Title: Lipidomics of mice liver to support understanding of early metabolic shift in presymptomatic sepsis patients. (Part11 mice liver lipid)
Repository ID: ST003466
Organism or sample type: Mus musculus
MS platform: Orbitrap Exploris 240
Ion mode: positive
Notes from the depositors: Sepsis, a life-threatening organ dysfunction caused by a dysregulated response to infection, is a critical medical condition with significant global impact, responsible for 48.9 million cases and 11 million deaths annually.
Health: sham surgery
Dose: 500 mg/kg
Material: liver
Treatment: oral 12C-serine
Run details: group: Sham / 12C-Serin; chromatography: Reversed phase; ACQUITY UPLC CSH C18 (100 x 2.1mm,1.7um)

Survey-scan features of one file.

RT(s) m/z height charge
898 833.584 1.2e6 1
898 1146.327 1.1e6 -
898 840.686 4.0e5 1
898 1338.304 2.7e5 1
899 1398.266 1.6e6 1
899 818.615 8.4e5 -
899 1404.261 4.8e5 -
899 814.662 3.6e5 -
899 1275.430 3.9e5 1
899 1274.428 2.8e5 -
900 736.645 3.0e5 1
900 1382.400 2.8e5 1
902 953.263 4.7e5 2
903 1403.263 8.9e5 -
903 1040.282 8.1e5 1
903 1139.447 3.9e5 1
903 1138.443 3.2e5 -
903 906.776 2.8e5 1
903 1455.330 7.6e5 1
904 804.737 1.4e6 2
904 1364.436 1.0e6 1
904 804.236 7.9e5 -
904 1378.446 7.4e5 1
904 1297.347 5.7e5 1
904 1296.350 4.2e5 -
904 1337.243 3.5e5 -
904 1336.200 3.1e5 1
904 1261.326 3.1e5 -
904 299.062 3.0e5 -
904 1337.582 3.0e5 -
904 1363.426 2.6e5 -
905 795.628 3.2e6 1
905 202.078 1.6e6 -
905 838.670 5.6e5 1
905 1337.623 4.5e5 1
905 1377.444 3.7e5 -
905 1259.318 2.6e5 1
905 1395.368 3.2e5 1
905 921.313 2.7e5 -
906 1340.304 9.9e5 1
907 1352.345 9.3e5 1
907 1279.367 3.4e5 1
907 269.226 2.7e5 -
908 1248.250 1.2e6 1
909 1489.319 3.5e5 1
910 1054.297 2.9e6 1
910 1440.991 9.1e5 1
910 1110.360 3.6e5 1
910 1445.945 2.9e5 1
912 1038.357 1.1e6 1
912 990.274 5.6e5 2
913 1467.007 3.6e6 1
913 1292.385 2.6e6 1
913 1471.961 1.1e6 1
913 1449.979 5.0e5 1
913 1493.939 3.1e5 1
913 675.591 2.7e5 -
913 936.822 2.7e5 1
915 841.246 2.6e6 2
917 1438.456 8.3e5 1
917 1147.328 8.1e5 1
917 1072.307 7.2e5 1
917 1146.327 6.6e5 -
917 1220.344 6.3e5 1
917 1452.462 6.2e5 1
917 1370.385 5.8e5 1
917 1297.361 4.7e5 1
917 999.289 3.7e5 1
917 998.289 3.5e5 -
917 1368.385 3.4e5 1
917 1493.022 2.8e5 1
917 1488.318 2.8e5 -
917 1411.201 2.7e5 1
917 1412.660 2.7e5 -
918 1156.401 3.4e6 1
918 1451.457 3.8e5 -
918 1212.465 3.3e5 1
919 1114.299 4.0e5 1
919 712.645 3.2e5 1
919 1426.369 4.4e5 1
919 916.740 2.9e5 -
921 1027.283 4.9e5 2
922 942.755 7.6e5 1
922 947.711 4.6e5 1
922 963.684 4.6e5 1
924 992.774 4.7e5 1
924 1013.697 3.0e5 1
924 997.727 2.8e5 1
925 1366.404 1.2e6 1
925 1443.006 3.2e5 1
926 1128.316 1.9e6 1
926 1184.378 3.1e5 1
926 1473.976 4.0e5 1
927 1469.022 1.3e6 1
927 1112.376 6.7e5 1
928 1488.343 2.8e5 -
929 898.701 3.3e5 -
930 1064.292 4.6e5 2
932 1230.420 2.1e6 1
932 847.678 4.1e5 1
932 1286.483 2.7e5 1
932 842.723 7.1e5 1
932 989.700 4.0e5 1
932 973.725 3.2e5 1
932 863.653 3.1e5 1
933 968.770 5.6e5 1
934 892.739 8.3e5 1
934 897.698 4.6e5 -
934 913.668 4.2e5 1
935 868.739 2.7e6 1
935 873.694 1.6e6 1
935 889.669 1.1e6 1
935 910.787 4.5e5 1
936 923.710 1.7e6 1
936 939.684 1.5e6 1
936 1440.422 6.7e5 1
936 924.800 5.8e5 1
936 960.801 5.2e5 1
937 974.816 6.3e5 1
938 894.754 3.8e6 1
938 899.710 2.2e6 1
938 915.684 1.5e6 1
938 951.820 7.4e5 1
938 936.801 7.0e5 1
938 1101.302 4.5e5 2
939 949.726 2.3e6 1
939 965.700 2.2e6 1
939 1203.335 1.5e6 1
939 1202.334 1.2e6 -
939 1000.833 9.9e5 1
939 986.817 7.2e5 1
939 1258.398 2.7e5 1
940 972.801 8.4e5 1
940 1186.394 3.3e5 1
941 1188.393 4.0e5 1
941 880.717 2.8e5 1
942 968.769 5.2e5 1
942 973.726 3.6e5 1
942 989.700 3.4e5 1
942 970.785 5.0e5 1
942 991.713 3.0e5 -
943 740.677 3.1e5 1
944 1304.439 1.6e6 1
946 818.723 1.1e6 1
947 823.679 5.8e5 1
947 874.782 4.7e5 1
947 839.657 3.2e5 1
949 849.694 2.7e6 1
949 865.668 1.5e6 1
949 886.786 9.0e5 1
949 825.260 2.6e5 2
949 900.799 1.7e6 1
949 944.770 6.1e5 1
949 949.728 3.2e5 1
949 965.700 3.1e5 1
950 970.786 5.4e5 1
950 975.742 3.2e5 1
951 912.801 2.6e6 1
951 1276.353 1.1e6 1
951 972.800 5.1e5 1
951 1334.415 3.2e5 1
953 938.817 3.3e6 1
953 924.800 2.7e6 1
953 1175.322 2.8e5 2
954 721.553 1.2e6 1
954 203.086 3.7e5 -
955 742.674 2.4e6 1
955 683.601 1.4e6 1
955 1378.458 1.1e6 1
955 962.817 2.6e6 1
955 728.659 2.3e6 1
955 988.833 1.2e6 1
955 1435.522 3.2e5 1
956 951.742 3.1e6 1
956 967.715 2.6e6 1
956 1002.848 2.3e6 1
956 974.816 1.3e6 1
956 832.739 3.3e5 1
958 862.769 7.6e5 2
958 862.270 4.1e5 -
959 858.755 9.1e5 1
959 863.710 4.8e5 1
959 879.685 2.9e5 1
961 884.770 7.7e5 1
961 889.725 3.9e5 1
961 905.698 3.0e5 1
963 1350.371 7.0e5 1
963 954.762 5.6e5 -
963 901.726 3.9e6 1
963 927.741 3.7e6 1
963 952.832 2.8e6 1
963 978.848 2.5e6 1
963 943.715 2.5e6 1
963 917.700 2.4e6 1
963 938.817 1.4e6 1
963 950.814 1.3e6 1
963 964.833 1.2e6 1
963 768.708 5.1e5 1
964 824.770 2.9e5 1
965 825.695 9.1e5 1
965 820.739 1.9e6 1
965 876.794 1.1e6 1
965 1452.476 5.9e5 1
965 841.668 3.9e5 1
965 862.786 3.7e5 1
966 867.684 3.9e6 1
967 888.802 3.5e6 1
967 900.279 1.7e6 1
967 899.279 6.7e5 -
967 1063.302 3.7e6 2
967 1249.840 2.9e5 2
968 974.816 5.7e5 1
968 794.723 2.9e5 -
968 881.739 2.7e5 -
969 203.086 5.4e5 -
969 700.595 4.1e5 1
969 873.884 3.4e5 -
969 804.490 2.7e5 -
969 752.562 2.6e5 2
969 202.078 2.5e6 1
969 913.797 6.3e5 -
969 935.683 4.5e5 1
969 963.704 4.1e5 -
969 962.704 4.0e5 -
969 886.785 3.8e5 -
969 873.661 3.4e5 -
969 972.733 2.9e5 -
969 759.565 2.9e5 -
970 968.862 4.5e5 1
972 927.741 3.3e6 1
972 948.801 2.6e6 1
972 978.848 2.5e6 1
972 943.715 2.2e6 1
972 964.833 1.1e6 1
972 990.848 5.3e5 1
972 838.785 2.8e5 1
972 258.098 2.7e5 -
972 917.700 2.6e5 1
973 929.756 2.0e6 1
973 945.728 1.6e6 -
973 953.757 1.2e6 1
973 952.830 9.6e5 1
973 1004.864 8.9e5 1
973 969.732 8.9e5 1
973 966.846 8.6e5 1
973 1424.391 6.1e5 1
973 782.723 4.9e5 1
975 1100.312 2.7e6 -
975 936.289 9.3e5 2
976 860.770 1.5e6 1
976 865.726 9.5e5 1
976 881.700 5.4e5 1
976 917.836 3.9e5 1
977 886.786 1.1e6 1
977 891.742 6.2e5 1
977 907.716 3.5e5 1
978 955.773 6.4e5 1
978 971.747 5.3e5 1
978 1006.879 4.3e5 1
979 946.733 7.9e5 -
979 931.763 4.3e5 1
979 919.715 1.2e6 1
979 955.851 8.5e5 -
980 898.786 3.0e6 1
980 903.741 1.8e6 1
980 940.833 6.0e5 1
981 850.728 2.7e6 1
981 871.845 2.2e6 1
981 1137.321 2.0e6 -
981 857.829 1.9e6 1
981 833.748 3.7e5 -
981 855.813 3.2e5 -
982 828.792 6.5e5 -
982 884.854 3.2e5 -
982 856.818 3.0e5 -
983 973.298 7.1e5 2
983 827.710 5.6e5 1
983 801.694 4.3e5 1
983 879.820 3.6e5 -
983 869.699 2.1e6 1
983 822.754 1.3e6 1
983 852.801 4.7e5 1
984 890.817 2.5e6 1
985 796.739 9.4e5 1
985 723.535 4.0e5 1
985 1363.365 3.4e5 -
985 202.078 2.9e6 1
985 915.814 6.9e5 -
985 203.086 4.7e5 -
985 964.718 4.4e5 1
985 973.744 2.9e5 1
985 889.802 2.6e5 -
986 937.700 3.3e5 -
987 926.817 3.0e6 1
987 1362.866 2.7e5 -
987 982.880 1.1e6 1
987 968.864 6.0e5 1
988 1174.831 3.2e6 2
988 1174.331 1.3e6 -
988 931.773 1.2e6 1
988 947.746 7.2e5 1
990 1010.307 5.6e5 2
992 862.786 6.2e5 1
992 810.755 5.5e5 1
992 815.710 3.4e5 1
992 866.818 2.9e5 1
992 836.771 2.6e5 1
993 867.741 4.2e5 1
993 893.757 3.9e5 1
994 1211.340 9.7e5 2
994 888.802 6.9e5 1
997 1047.317 4.0e5 2
999 1248.349 6.3e5 2
1001 897.731 4.0e6 1
1001 850.786 3.7e6 1
1001 918.848 3.7e6 1
1001 906.847 2.4e6 1
1001 855.741 1.7e6 1
1001 880.831 8.4e5 1
1001 892.832 8.3e5 1
1001 871.715 7.5e5 1
1001 866.818 3.4e5 1
1001 917.828 3.1e5 -
1001 845.699 2.6e5 1
1001 907.772 3.9e6 1
1001 923.746 2.0e6 1
1001 928.832 2.0e6 1
1001 930.846 1.6e6 1
1001 944.864 1.6e6 1
1001 824.770 1.5e6 1
1001 202.078 1.0e6 -
1001 984.896 8.3e5 1
1001 829.725 6.6e5 1
1002 933.789 8.0e5 1
1002 949.759 5.2e5 1
1002 970.880 3.8e5 1
1002 956.863 3.5e5 1
1003 1084.326 2.9e5 2
1005 1285.360 3.9e5 -
1005 1285.860 1.0e6 2
1009 1121.836 3.5e5 2
1009 838.786 3.0e5 1
1010 1322.869 7.5e5 2
1010 1322.369 2.8e5 -
1012 1338.277 1.6e6 1
1012 369.352 9.4e5 1
1012 1333.323 7.5e5 1
1012 680.634 4.0e5 1
1012 675.678 3.8e5 1
1012 1354.252 3.1e5 1
1012 696.608 2.8e5 1
1015 1359.878 4.9e5 2
1015 1158.846 2.8e5 2
1017 904.833 8.9e5 1
1017 930.849 5.6e5 1
1017 909.788 5.3e5 1
1017 960.895 4.6e5 1
1017 935.805 3.5e5 1
1017 925.763 3.2e5 1
1017 986.911 2.6e5 1
1017 852.802 6.9e5 1
1017 878.817 5.2e5 1
1017 857.757 4.1e5 1
1017 908.864 3.9e5 1
1017 883.772 3.3e5 1
1017 934.879 3.2e5 1
1033 880.832 4.6e5 1
1033 885.788 3.1e5 1
1033 936.895 2.7e5 1
1047 908.863 2.8e5 1
1147 371.241 6.6e5 -
1185 228.105 8.9e5 -
1236 721.579 4.0e5 -
1258 216.923 4.7e5 -
1258 420.885 2.9e5 -
1259 360.363 1.4e6 1
1259 389.397 8.6e5 1
1260 272.944 5.2e5 -
1261 226.951 2.0e6 1
1261 430.914 9.5e5 1
1261 362.926 6.8e5 1
1261 295.957 4.2e5 -
1261 408.919 3.7e5 1
1262 498.901 6.6e5 1
1262 566.889 6.2e5 1
1262 634.876 4.9e5 -
1262 702.864 4.4e5 1
1262 395.411 3.8e5 -
1262 242.925 3.3e5 -
1262 770.851 3.0e5 -
1262 288.922 7.6e5 -
1262 424.897 3.5e5 -
1263 492.884 3.0e5 -
1271 388.394 6.5e5 1
1271 786.601 6.3e5 1
1271 758.570 5.3e5 1
1271 760.585 4.0e5 1
1271 810.601 3.6e5 1
1271 736.543 3.2e5 1
1271 788.615 3.0e5 1
1271 782.570 2.9e5 1
1272 513.843 6.4e5 1
1276 758.570 2.7e5 1
